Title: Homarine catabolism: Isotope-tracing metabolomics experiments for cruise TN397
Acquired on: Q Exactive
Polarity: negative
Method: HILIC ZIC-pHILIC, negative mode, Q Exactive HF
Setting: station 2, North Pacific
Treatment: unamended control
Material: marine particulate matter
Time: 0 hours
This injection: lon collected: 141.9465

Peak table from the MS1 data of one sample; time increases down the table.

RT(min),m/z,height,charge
14.23,156.056,1.8e5,-
14.23,210.078,1.7e5,-
14.23,150.030,1.7e5,-
14.23,79.029,1.6e5,-
14.23,92.032,1.6e5,-
14.23,159.030,1.4e5,-
14.23,203.093,1.4e5,-
14.23,164.082,1.4e5,-
14.23,191.057,1.4e5,-
14.23,143.035,1.3e5,-
14.23,115.029,1.3e5,-
14.23,193.073,1.3e5,-
14.23,225.089,1.3e5,-
14.23,100.003,1.2e5,-
14.23,154.061,1.2e5,-
14.23,196.062,1.1e5,-
14.23,205.073,1.1e5,-
14.23,200.057,9.9e4,-
14.23,203.057,8.9e4,-
14.23,68.024,8.8e4,-
14.23,176.046,8.7e4,-
14.23,69.016,7.6e4,-
14.23,207.088,7.6e4,-
14.23,172.051,7.4e4,-
14.23,108.032,7.0e4,-
14.23,163.050,6.8e4,-
14.23,119.043,6.7e4,-
14.23,152.082,5.1e4,-
14.24,146.071,3.4e5,-
14.24,84.019,3.1e5,-
14.24,98.035,2.2e5,-
14.24,112.998,1.9e5,-
14.24,158.046,1.8e5,-
14.24,100.039,1.8e5,-
14.24,107.037,1.7e5,-
14.24,188.057,1.6e5,-
14.24,158.035,1.5e5,-
14.24,133.984,1.5e5,-
14.24,191.093,1.2e5,-
14.24,243.100,1.1e5,-
14.24,176.057,1.1e5,-
14.24,121.059,1.0e5,-
14.24,147.055,1.0e5,-
14.24,187.073,8.5e4,-
14.24,164.057,8.0e4,-
14.24,109.003,7.8e4,-
14.24,259.023,7.8e4,-
14.24,92.013,7.4e4,-
14.24,144.019,7.3e4,-
14.24,168.041,6.6e4,-
14.24,99.055,6.4e4,-
14.24,126.019,6.4e4,-
14.24,181.051,5.9e4,-
14.24,80.000,5.8e4,-
14.24,219.088,5.5e4,-
14.24,230.068,5.4e4,-
14.24,197.083,4.5e4,-
14.24,84.021,4.5e4,-
14.24,122.043,4.4e4,-
14.24,211.062,4.3e4,-
14.26,166.061,2.2e5,-
14.26,190.974,1.6e5,-
14.26,151.062,1.2e5,-
14.26,232.084,7.0e4,-
14.26,127.014,5.0e4,-
14.26,126.066,4.5e4,-
14.27,120.019,2.3e5,-
14.27,133.059,1.9e5,-
14.27,129.030,1.2e5,-
14.27,93.028,1.1e5,-
14.27,237.089,6.9e4,-
14.27,217.084,5.8e4,-
14.27,151.070,5.7e4,-
14.27,120.032,4.6e4,-
14.29,216.089,1.7e5,-
14.29,123.038,7.8e4,-
14.29,82.048,7.2e4,-
14.29,131.043,6.9e4,-
14.29,223.046,6.7e4,-
14.29,125.071,6.7e4,-
14.29,114.055,4.5e4,-
14.29,88.039,4.4e4,-
14.31,105.982,6.6e4,-
14.31,191.975,6.6e4,-
14.31,168.077,6.3e4,-
14.31,170.072,4.3e4,-
14.32,176.082,9.9e4,-
14.32,135.019,8.6e4,-
14.32,239.105,7.3e4,-
14.32,124.014,6.0e4,-
14.32,134.054,5.7e4,-
14.34,161.046,3.2e5,-
14.34,148.961,2.7e5,-
14.34,198.078,2.7e5,-
14.34,174.078,1.3e5,-
14.34,87.019,1.2e5,-
14.34,206.952,1.1e5,-
14.34,119.048,9.4e4,-
14.34,229.084,9.0e4,-
14.34,115.006,8.4e4,-
14.34,112.050,7.4e4,-
14.34,218.068,6.1e4,-
14.34,137.071,6.0e4,-
14.34,211.912,5.9e4,-
14.34,220.084,5.8e4,-
14.34,111.008,5.4e4,-
14.34,201.089,5.4e4,-
14.34,192.089,4.5e4,-
14.35,104.024,2.3e5,-
14.35,117.020,2.0e5,-
14.35,165.077,1.6e5,-
14.35,85.003,9.4e4,-
14.35,165.041,8.7e4,-
14.35,136.014,7.9e4,-
14.35,115.050,7.9e4,-
14.35,83.032,7.0e4,-
14.35,131.060,4.8e4,-
14.35,223.073,4.6e4,-
14.35,113.023,4.4e4,-
14.37,110.024,1.4e5,-
14.37,214.080,9.3e4,-
14.37,109.051,6.2e4,-
14.37,215.094,5.7e4,-
14.37,61.006,5.7e4,-
14.38,76.990,3.4e5,-
14.38,192.972,6.9e4,-
14.38,89.980,6.6e4,-
14.40,82.960,7.0e4,-
14.40,117.091,5.3e4,-
14.41,164.065,8.3e4,-
14.41,182.046,7.0e4,-
14.41,218.104,5.9e4,-
14.41,174.041,4.5e4,-
14.41,156.041,4.3e4,-
14.43,96.032,7.4e4,-
14.43,194.930,7.2e4,-
14.46,76.990,2.7e5,-
14.46,143.107,1.7e5,-
14.47,80.916,1.8e5,-
14.49,118.941,4.4e5,-
14.49,61.027,1.6e5,-
14.49,204.089,1.2e5,-
14.50,147.030,2.1e5,-
14.56,89.013,5.1e5,-
14.56,198.919,4.0e5,-
14.56,294.890,3.3e5,-
14.58,407.889,5.3e5,-
14.58,390.863,4.8e5,-
14.59,152.001,5.4e5,-
14.59,61.115,4.5e5,-
14.59,620.851,3.9e5,-
14.59,226.913,3.5e5,-
14.59,72.008,2.7e5,-
14.61,95.951,5.4e5,-
14.61,195.931,4.5e5,-
14.61,191.013,4.5e5,-
14.61,84.008,4.4e5,-
14.62,73.028,4.0e5,-
14.62,81.952,3.8e5,-
14.67,147.067,5.5e5,-
14.67,67.029,4.8e5,-
14.68,177.078,4.5e5,-
14.68,184.007,3.7e5,-
14.70,89.013,4.3e5,-
14.70,232.874,4.2e5,-
14.70,88.003,4.0e5,-
14.71,152.001,4.8e5,-
14.71,146.071,4.8e5,-
14.71,93.033,4.3e5,-
14.71,101.060,3.7e5,-
14.71,173.046,3.4e5,-
14.71,96.888,3.0e5,-
14.73,97.047,2.7e5,-
14.79,87.044,3.5e5,-
14.79,218.893,2.4e5,-
14.82,95.979,2.6e5,-
14.82,217.897,2.0e5,-
14.84,117.018,1.9e5,-
14.84,72.008,1.5e5,-
14.87,154.965,3.1e5,-
14.87,85.028,1.3e5,-
14.90,91.021,2.7e5,-
14.92,118.941,4.6e5,-
14.92,115.075,3.9e5,-
14.92,96.977,3.5e5,-
14.92,100.039,1.5e5,-
14.92,113.035,1.2e5,-
14.94,128.034,1.6e5,-
14.95,215.074,1.6e5,-
14.97,76.969,2.1e5,-
14.98,254.894,1.4e5,-
14.98,123.019,7.0e4,-
15.00,176.932,6.7e4,-
15.01,89.023,2.0e5,-
15.01,96.942,1.4e5,-
15.01,205.159,7.3e4,-
15.03,115.050,5.1e4,-
15.03,88.039,4.5e4,-
15.05,93.000,5.4e4,-
15.06,191.019,1.3e5,-
15.06,228.070,4.8e4,-
15.08,336.834,6.6e4,-
15.08,116.034,5.7e4,-
15.08,61.043,5.5e4,-
15.14,92.959,7.6e4,-
15.14,112.014,6.4e4,-
15.14,133.013,5.6e4,-
15.14,256.877,4.7e4,-
15.16,237.124,4.5e4,-
15.19,173.046,8.6e4,-
15.19,94.004,6.3e4,-
15.19,68.024,6.2e4,-
15.19,232.874,4.5e4,-
15.20,122.035,3.1e5,-
15.20,108.039,5.8e4,-
15.20,215.009,5.7e4,-
15.20,184.062,5.5e4,-
15.20,135.030,5.2e4,-
15.20,135.067,5.0e4,-
15.20,216.089,4.9e4,-
15.20,201.078,4.7e4,-
15.20,160.062,4.4e4,-
15.24,61.001,4.8e5,-
15.27,122.035,2.3e5,-
15.27,166.054,1.5e5,-
15.28,128.967,1.5e5,-
15.35,97.010,4.3e4,-
15.38,115.003,4.7e4,-
15.39,122.035,2.1e5,-
15.39,214.078,5.0e4,-
15.43,138.937,1.2e5,-
15.46,115.014,5.5e4,-
15.46,115.050,4.6e4,-
15.46,85.039,4.3e4,-
15.47,61.006,7.5e4,-
15.49,76.987,2.5e5,-
15.50,84.027,6.1e4,-
15.50,151.062,5.7e4,-
15.50,107.037,5.7e4,-
15.50,188.057,5.3e4,-
15.50,97.972,5.2e4,-
15.50,102.988,4.9e4,-
15.52,122.035,3.5e5,-
15.52,123.055,2.5e5,-
15.52,61.027,7.9e4,-
15.52,178.062,5.0e4,-
15.52,135.067,4.8e4,-
15.52,174.078,4.7e4,-
15.52,160.062,4.5e4,-
15.58,97.009,4.8e4,-
15.62,175.024,1.5e5,-
15.62,214.081,7.9e4,-
15.65,138.937,8.9e4,-
15.68,122.035,2.1e5,-
15.69,61.027,8.7e4,-
15.71,234.872,7.6e4,-
15.73,162.893,4.7e4,-
15.74,61.002,2.8e5,-
15.74,61.036,1.0e5,-
15.74,209.009,5.4e4,-
15.74,115.014,5.2e4,-
15.74,242.873,4.5e4,-
15.76,240.871,1.1e5,-
15.77,238.870,9.3e4,-
15.77,93.000,4.9e4,-
15.79,120.056,3.4e5,-
15.79,210.908,7.6e4,-
15.79,135.067,5.7e4,-
15.79,137.046,4.9e4,-
15.79,68.024,4.9e4,-
15.79,210.078,4.7e4,-
15.80,61.017,2.6e5,-
15.80,237.871,6.9e4,-
15.82,214.080,8.4e4,-
15.82,239.871,5.4e4,-
15.84,61.037,7.8e4,-
15.87,95.060,4.6e4,-
15.87,151.050,4.5e4,-
15.90,61.998,8.0e4,-
15.93,135.944,1.7e5,-
15.93,61.027,1.0e5,-
15.93,142.040,6.2e4,-
15.96,158.046,5.3e4,-
15.98,126.030,4.9e4,-
15.99,194.930,1.0e5,-
16.01,94.040,5.5e4,-
16.02,115.029,4.6e4,-
16.04,183.067,4.3e4,-
16.06,122.035,3.0e5,-
16.07,105.045,4.1e5,-
16.07,107.024,2.3e5,-
16.07,202.073,8.0e4,-
16.07,151.062,4.9e4,-
16.07,179.057,4.4e4,-
16.09,61.001,3.8e5,-
16.09,191.093,4.5e4,-
16.10,61.027,9.7e4,-
16.10,115.050,5.1e4,-
16.12,76.003,1.3e5,-
16.12,115.003,4.7e4,-
16.13,122.035,2.8e5,-
16.13,252.921,5.2e4,-
16.13,132.019,5.0e4,-
16.15,132.983,3.5e5,-
16.15,76.987,1.7e5,-
16.15,164.082,5.3e4,-
16.15,61.043,4.6e4,-
16.16,120.056,3.9e5,-
16.16,131.035,3.0e5,-
16.16,164.046,6.8e4,-
16.16,193.073,5.5e4,-
16.16,137.046,5.3e4,-
16.16,174.078,4.7e4,-
16.16,93.045,4.7e4,-
16.16,147.030,4.4e4,-
16.16,79.029,4.4e4,-
16.16,185.083,4.4e4,-
16.16,200.094,4.3e4,-
16.16,176.046,4.3e4,-
16.16,176.082,4.3e4,-
16.18,174.067,4.5e4,-
16.21,122.035,2.9e5,-
16.21,61.004,6.7e4,-
16.21,155.035,4.6e4,-
16.23,61.017,3.5e5,-
16.23,61.027,7.9e4,-
16.27,214.081,8.1e4,-
16.27,225.089,4.5e4,-
16.40,122.035,2.7e5,-
16.40,183.067,5.2e4,-
16.41,61.037,8.2e4,-
16.43,201.078,6.4e4,-
16.49,194.905,1.6e5,-
16.49,196.062,4.6e4,-
16.49,136.891,4.4e4,-
16.52,99.925,5.8e4,-
16.52,151.062,4.4e4,-
16.55,61.027,8.4e4,-
16.57,132.983,4.4e5,-
16.58,61.001,2.0e5,-
16.58,118.926,4.6e4,-
16.60,200.094,4.7e4,-
16.63,114.933,6.2e4,-
16.66,159.030,4.4e4,-
16.68,61.017,4.7e5,-
16.71,122.035,3.2e5,-
16.71,115.039,1.6e5,-
16.71,151.050,4.4e4,-
16.72,126.030,4.3e4,-
16.74,133.984,1.5e5,-
16.74,79.029,5.4e4,-
16.75,85.040,4.4e4,-
16.77,117.928,1.3e5,-
16.77,61.998,9.7e4,-
16.79,134.894,1.3e5,-
16.82,61.004,6.6e4,-
16.82,183.067,5.6e4,-
16.82,178.061,4.7e4,-
16.82,107.037,4.6e4,-
16.85,61.036,1.0e5,-
16.85,61.037,8.3e4,-
16.85,61.043,4.8e4,-
16.92,131.035,2.8e5,-
16.92,228.089,4.4e4,-
16.94,214.080,7.4e4,-
16.94,188.057,4.9e4,-
16.96,61.027,7.9e4,-
16.96,156.056,4.6e4,-
16.97,122.035,3.1e5,-
16.97,208.950,4.4e4,-
16.99,61.017,4.7e5,-
16.99,156.942,5.3e4,-
17.02,90.009,2.5e5,-
17.02,61.998,8.7e4,-
17.08,164.082,5.3e4,-
17.10,61.017,5.2e5,-
17.10,126.030,5.3e4,-
17.11,61.027,7.0e4,-
17.11,78.958,4.6e4,-
17.13,61.005,5.3e4,-
17.13,94.992,5.2e4,-
17.13,179.057,5.2e4,-
17.14,76.987,2.5e5,-
17.14,165.019,1.0e5,-
17.14,115.014,4.9e4,-
17.16,209.009,3.4e5,-
17.22,132.056,5.0e5,-
17.23,61.001,3.1e5,-
17.27,61.998,1.2e5,-
17.27,61.036,8.6e4,-
17.27,132.019,4.6e4,-
17.28,133.051,2.7e5,-
17.28,93.020,4.4e4,-
17.31,214.078,5.2e4,-
17.31,117.020,4.6e4,-
17.33,117.928,1.8e5,-
17.33,68.024,5.4e4,-
17.33,146.054,4.7e4,-
17.33,156.056,4.5e4,-
17.34,194.905,1.8e5,-
